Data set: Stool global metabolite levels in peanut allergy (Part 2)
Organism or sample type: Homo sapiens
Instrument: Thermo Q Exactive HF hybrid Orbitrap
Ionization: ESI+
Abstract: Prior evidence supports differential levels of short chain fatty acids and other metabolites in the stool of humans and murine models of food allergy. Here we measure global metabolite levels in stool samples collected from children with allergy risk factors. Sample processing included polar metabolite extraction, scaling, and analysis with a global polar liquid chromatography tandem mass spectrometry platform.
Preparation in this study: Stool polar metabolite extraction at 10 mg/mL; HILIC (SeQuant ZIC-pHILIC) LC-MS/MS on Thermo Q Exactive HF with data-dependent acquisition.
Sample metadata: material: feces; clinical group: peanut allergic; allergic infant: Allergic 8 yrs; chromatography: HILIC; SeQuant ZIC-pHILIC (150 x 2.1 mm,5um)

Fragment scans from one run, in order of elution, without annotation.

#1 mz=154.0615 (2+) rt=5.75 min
strong (>30%): 113.035 154.062
medium (5-30%): 68.014 70.029 95.025 108.045 110.060 126.055 136.050
weak (<5%): 65.039 69.045 80.050 86.634 95.061 96.009 108.081 126.091 140.034

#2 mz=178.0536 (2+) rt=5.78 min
strong (>30%): 60.045 160.097
medium (5-30%): 72.045 74.061 82.066 83.050 88.076 98.061 100.076 102.055 118.087 130.086 132.084 133.032 136.076 136.097 142.086
weak (<5%): 118.033

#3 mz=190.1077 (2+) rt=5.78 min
strong (>30%): 144.102 144.138 172.097
medium (5-30%): 58.066 69.071 70.066 72.082 73.085 84.081 85.065 86.097 87.100 116.050 116.071 126.128 148.097 172.133 190.107

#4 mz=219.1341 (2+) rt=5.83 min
strong (>30%): 60.045 72.082 86.097 132.102 173.129 219.134
medium (5-30%): 55.055 120.066 201.124
weak (<5%): 69.071 78.880 82.422 86.209 154.140

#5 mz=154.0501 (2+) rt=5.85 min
strong (>30%): 154.050
medium (5-30%): 110.060 113.035 126.055
weak (<5%): 67.042 68.014 70.030 78.035 80.050 82.066 95.025 96.008 96.045 108.045 136.039 136.051 136.076 140.034

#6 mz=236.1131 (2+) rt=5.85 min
strong (>30%): 84.045 86.097 87.100 126.055 138.055 144.066 186.076 204.087
medium (5-30%): 60.045 96.045 97.029 98.061 168.066
weak (<5%): 55.055 81.034 108.045 136.112 192.114

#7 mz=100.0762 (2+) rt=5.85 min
strong (>30%): 100.076
medium (5-30%): 56.050
weak (<5%): 55.019 55.055 72.081 74.740 77.940 78.026 78.085 81.533 82.066 83.086 85.281 85.310 85.324 89.341 96.225 107.875

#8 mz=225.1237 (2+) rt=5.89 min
strong (>30%): 207.113 225.124
medium (5-30%): 55.055 80.050 82.066 107.061 208.060

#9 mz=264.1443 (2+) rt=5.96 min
strong (>30%): 200.128 228.123 246.134
medium (5-30%): 86.097 87.032 182.118 218.139 264.147
weak (<5%): 69.071 131.058

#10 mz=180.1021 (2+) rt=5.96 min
strong (>30%): 134.097 180.102
medium (5-30%): 119.073 120.081 121.089 162.091
weak (<5%): 79.055 105.070 106.065 112.040 118.065 138.091

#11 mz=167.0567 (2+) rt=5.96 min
strong (>30%): 110.035 167.057
medium (5-30%): 55.030 122.060
weak (<5%): 82.041 107.873 121.076 124.076 128.046 149.071 150.055

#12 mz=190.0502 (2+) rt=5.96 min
strong (>30%): 172.097 190.050
medium (5-30%): 70.066 72.082 73.085 86.061 87.100 96.082 116.050 128.050 144.102 144.138 154.086 162.055
weak (<5%): 86.097 116.071 144.084 172.040

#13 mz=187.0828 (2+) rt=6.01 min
strong (>30%): 115.051 144.077
medium (5-30%): 55.055 72.082 99.056 127.050 127.087 142.087 169.099 170.057
weak (<5%): 141.055 151.075 169.049 170.081

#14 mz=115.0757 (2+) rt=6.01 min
strong (>30%): 69.071
medium (5-30%): 73.066 97.065 115.076
weak (<5%): 55.055

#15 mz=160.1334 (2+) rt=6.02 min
strong (>30%): 100.076
medium (5-30%): 114.092 160.133
weak (<5%): 56.050 114.128

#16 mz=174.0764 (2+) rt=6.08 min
strong (>30%): 114.055 128.071 156.066 156.102 174.076
medium (5-30%): 60.045 69.034 86.061 87.045 96.045 97.029 146.060
weak (<5%): 55.019 74.060

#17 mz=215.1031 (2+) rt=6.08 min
strong (>30%): 70.066 72.082 116.071 215.103
medium (5-30%): 55.055 121.076 149.071 161.071 167.081 179.082 187.144 197.093
weak (<5%): 123.092 169.076

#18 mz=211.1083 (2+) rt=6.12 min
strong (>30%): 150.092 168.102 193.098 211.109
medium (5-30%): 55.055 68.051 80.050 99.056 106.065 111.093 165.128 170.057 176.071 194.081
weak (<5%): 70.066 94.030 138.067 147.117

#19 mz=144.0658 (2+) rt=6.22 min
strong (>30%): 98.061 115.051 144.066
medium (5-30%): 70.066

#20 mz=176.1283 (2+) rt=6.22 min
strong (>30%): 130.123 176.128
medium (5-30%): 56.050 70.066 74.061 84.045 130.065 158.081
weak (<5%): 88.076 116.071 130.086 134.081

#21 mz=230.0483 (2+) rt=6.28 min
strong (>30%): 184.043 230.048
medium (5-30%): 58.996 126.055 138.055 184.095 212.091
weak (<5%): 70.066 114.066 115.022 116.071 118.086 140.070 166.087 184.133 185.046 189.124 212.112

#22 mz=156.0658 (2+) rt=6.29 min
strong (>30%): 96.045 114.055 138.055 156.066
medium (5-30%): 55.019 60.045 65.040 68.050 82.066 86.061 95.061 96.064 97.029 97.072 109.053 110.061 110.072 115.051

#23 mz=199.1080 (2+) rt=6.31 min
strong (>30%): 120.081 136.076 163.087 164.071 199.108
medium (5-30%): 70.066 80.050 91.055 94.066 118.065 153.102 171.088 181.098 182.082
weak (<5%): 81.034 103.054 139.050 171.113

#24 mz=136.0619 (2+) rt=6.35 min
strong (>30%): 136.062
medium (5-30%): 119.035
weak (<5%): 92.025 94.041 109.051

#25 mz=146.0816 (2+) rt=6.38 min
strong (>30%): 100.076 100.113 146.081
medium (5-30%): 56.050 82.066 84.045 98.061 110.060 128.050 128.071
weak (<5%): 72.081 74.061 74.606 77.884 77.937 81.396 85.183 107.873

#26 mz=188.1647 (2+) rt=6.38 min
strong (>30%): 188.165
medium (5-30%): 55.055 83.050 84.045 88.113 100.076 101.060 111.044 112.076 128.071 142.086 170.081 170.117
weak (<5%): 60.045 70.066 88.076 152.071 170.154

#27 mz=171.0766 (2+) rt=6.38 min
strong (>30%): 96.069 171.076
medium (5-30%): 58.066 95.061 97.077 125.071
weak (<5%): 55.055 72.045 72.081 79.055 89.071 108.081 111.056 125.107 153.054 153.065 153.102 153.233

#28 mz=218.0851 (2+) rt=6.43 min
strong (>30%): 218.084
medium (5-30%): 73.011 82.066 128.071 172.079 200.092
weak (<5%): 55.055 74.786 78.050 78.074 78.103 85.368 89.350 107.877 158.081 182.081 200.073 200.128

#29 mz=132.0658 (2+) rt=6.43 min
strong (>30%): 86.097 90.056
medium (5-30%): 78.013 78.037 78.043 81.547 114.091 121.774
weak (<5%): 74.755 78.050 81.456 81.470 85.171 85.293 85.299 86.061 89.222 103.169

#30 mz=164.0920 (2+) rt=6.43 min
strong (>30%): 74.061 136.097 146.081
medium (5-30%): 56.050 57.034 70.066 72.045 75.027 88.076 100.077 118.086 120.081 136.076 164.093
weak (<5%): 103.055
